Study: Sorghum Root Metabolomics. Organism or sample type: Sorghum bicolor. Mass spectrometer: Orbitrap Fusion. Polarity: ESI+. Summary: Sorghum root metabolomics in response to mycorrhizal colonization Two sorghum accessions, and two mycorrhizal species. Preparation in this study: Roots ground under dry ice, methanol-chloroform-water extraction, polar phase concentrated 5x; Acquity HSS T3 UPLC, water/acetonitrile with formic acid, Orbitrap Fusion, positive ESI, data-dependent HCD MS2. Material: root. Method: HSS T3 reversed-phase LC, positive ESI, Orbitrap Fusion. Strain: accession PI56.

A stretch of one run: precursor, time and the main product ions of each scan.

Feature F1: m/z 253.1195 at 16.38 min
97.7978  439
123.6748  450
173.5002  986
173.5180  1000
227.0677  535

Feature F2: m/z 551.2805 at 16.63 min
104.9923  57
154.0009  49
154.8117  50
160.9816  143
227.1453  47
301.2105  211
491.2593  133
514.5783  54
533.2689  233
551.2807  1000

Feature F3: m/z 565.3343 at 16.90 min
281.2930  98
282.2791  559
309.3285  120
310.3104  568
565.3348  1000

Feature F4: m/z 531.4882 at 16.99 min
123.1163  328
392.3515  308
458.3996  1000
531.4877  386

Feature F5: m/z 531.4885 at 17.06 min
123.1164  497
237.1210  48
266.7311  46
392.3512  274
434.0571  55
458.3995  1000
531.4886  445

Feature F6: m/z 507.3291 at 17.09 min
124.8368  32
265.7146  27
420.9901  34
507.3288  1000

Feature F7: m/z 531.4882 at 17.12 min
123.1163  352
150.8616  50
152.9578  50
265.9901  58
304.6946  51
392.3528  251
458.3996  1000
531.4888  327

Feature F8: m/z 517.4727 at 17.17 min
123.1162  187
179.1503  45
185.1705  55
388.7131  44
407.4578  48
444.3840  1000
511.9679  56
517.4747  209
